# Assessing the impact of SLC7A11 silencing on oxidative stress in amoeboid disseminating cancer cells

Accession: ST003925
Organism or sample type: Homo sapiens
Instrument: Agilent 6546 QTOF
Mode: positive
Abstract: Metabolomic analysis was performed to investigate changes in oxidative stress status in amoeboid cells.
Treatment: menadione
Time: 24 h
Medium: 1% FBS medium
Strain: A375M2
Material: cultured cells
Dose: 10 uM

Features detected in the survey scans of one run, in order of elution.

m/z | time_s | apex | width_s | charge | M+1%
275.059 | 300 | 1.3e4 | 46 | - | -
200.928 | 300 | 6.3e3 | 132 | - | -
157.096 | 301 | 1.8e4 | 35 | - | -
213.085 | 301 | 1.6e4 | 38 | 1 | 12
304.948 | 301 | 1.2e4 | 7 | - | -
342.895 | 301 | 9.8e3 | 8 | - | -
126.936 | 301 | 8.9e3 | 19 | - | -
326.929 | 301 | 8.8e3 | 9 | - | -
128.985 | 301 | 7.2e3 | 6 | - | -
348.911 | 301 | 6.6e3 | 7 | - | -
288.970 | 301 | 6.5e3 | 8 | - | -
327.078 | 302 | 8.4e3 | 53 | - | -
231.106 | 302 | 5.5e3 | 9 | - | -
185.100 | 303 | 2.6e4 | 41 | - | -
218.909 | 303 | 5.6e3 | 109 | - | -
389.964 | 304 | 1.0e4 | 7 | - | -
167.080 | 304 | 8.6e3 | 29 | - | -
339.200 | 304 | 5.3e3 | 32 | - | -
198.036 | 305 | 1.2e4 | 7 | - | -
280.089 | 307 | 1.7e4 | 27 | 1 | 16
445.006 | 307 | 1.6e4 | 42 | - | -
525.191 | 307 | 5.5e3 | 27 | 1 | 44
180.929 | 309 | 1.6e4 | 124 | - | -
144.101 | 309 | 6.1e3 | 12 | - | -
282.891 | 309 | 5.8e3 | 17 | - | -
524.189 | 310 | 1.9e4 | 29 | - | -
145.049 | 310 | 8.0e3 | 8 | - | -
195.075 | 311 | 5.9e3 | 35 | - | -
298.868 | 312 | 1.0e4 | 58 | - | -
124.046 | 313 | 1.9e4 | 25 | - | -
165.062 | 313 | 9.0e3 | 15 | - | -
450.809 | 313 | 6.9e3 | 124 | - | -
525.193 | 314 | 6.8e3 | 15 | - | -
117.056 | 314 | 5.8e3 | 28 | - | -
108.080 | 314 | 5.3e3 | 21 | - | -
121.064 | 315 | 2.9e4 | 27 | - | -
109.064 | 315 | 1.4e4 | 25 | - | -
255.132 | 315 | 7.6e3 | 15 | - | -
226.153 | 316 | 5.6e3 | 14 | - | -
199.070 | 316 | 5.6e3 | 75 | - | -
105.044 | 317 | 1.8e4 | 28 | - | -
118.064 | 317 | 1.7e4 | 24 | - | -
133.031 | 317 | 1.5e4 | 10 | - | -
150.056 | 317 | 1.1e4 | 18 | - | -
104.052 | 317 | 9.4e3 | 10 | - | -
204.062 | 317 | 9.1e3 | 23 | - | -
396.893 | 317 | 7.9e3 | 70 | - | -
210.130 | 317 | 5.8e3 | 12 | - | -
107.048 | 318 | 2.1e4 | 23 | - | -
374.902 | 318 | 1.4e4 | 116 | - | -
434.843 | 318 | 1.3e4 | 121 | - | -
137.059 | 318 | 1.3e4 | 25 | 1 | 17
119.056 | 318 | 9.2e3 | 26 | - | -
395.989 | 319 | 1.0e4 | 28 | 1 | 17
103.053 | 320 | 1.6e4 | 23 | - | -
428.034 | 320 | 9.6e3 | 59 | 1 | 26
450.015 | 321 | 5.8e3 | 49 | - | -
922.003 | 321 | 5.4e3 | 53 | - | -
110.975 | 324 | 1.7e4 | 69 | - | -
121.050 | 324 | 7.5e3 | 60 | - | -
148.046 | 324 | 5.6e3 | 22 | - | -
166.057 | 325 | 9.9e3 | 29 | - | -
374.914 | 325 | 8.9e3 | 40 | - | -
241.078 | 325 | 6.2e3 | 10 | - | -
258.882 | 325 | 5.8e3 | 7 | - | -
165.062 | 326 | 7.4e3 | 11 | - | -
412.860 | 328 | 2.3e4 | 138 | - | -
154.964 | 328 | 1.2e4 | 42 | - | -
414.839 | 328 | 7.2e3 | 103 | - | -
368.874 | 329 | 1.3e4 | 40 | - | -
394.850 | 329 | 5.6e3 | 110 | - | -
352.909 | 332 | 9.1e3 | 18 | - | -
610.804 | 332 | 7.5e3 | 111 | - | -
134.026 | 333 | 5.8e3 | 71 | - | -
214.926 | 334 | 1.4e4 | 10 | - | -
330.927 | 336 | 2.0e4 | 46 | 1 | 10
352.907 | 336 | 9.6e3 | 44 | - | -
230.889 | 340 | 8.9e3 | 125 | - | -
372.869 | 340 | 8.5e3 | 118 | - | -
662.918 | 340 | 5.8e3 | 16 | 1 | 29
271.211 | 341 | 2.2e4 | 20 | - | -
486.958 | 342 | 1.2e4 | 16 | - | -
410.816 | 342 | 6.8e3 | 111 | - | -
405.025 | 342 | 6.1e3 | 18 | - | -
273.037 | 343 | 2.7e4 | 14 | - | -
604.789 | 343 | 9.0e3 | 112 | - | -
314.949 | 343 | 5.4e3 | 46 | - | -
152.036 | 344 | 2.3e4 | 16 | 1 | 8
449.001 | 344 | 9.5e3 | 16 | - | -
492.976 | 344 | 5.6e3 | 13 | - | -
252.142 | 345 | 9.9e3 | 93 | - | -
502.924 | 345 | 8.5e3 | 16 | - | -
640.940 | 345 | 6.8e3 | 17 | - | -
508.941 | 345 | 5.4e3 | 18 | - | -
362.983 | 347 | 7.7e3 | 116 | - | -
274.039 | 347 | 6.0e3 | 16 | - | -
376.892 | 348 | 9.0e3 | 125 | - | -
352.897 | 348 | 5.5e3 | 23 | - | -
140.949 | 349 | 1.1e4 | 119 | - | -
374.915 | 350 | 7.1e3 | 27 | - | -
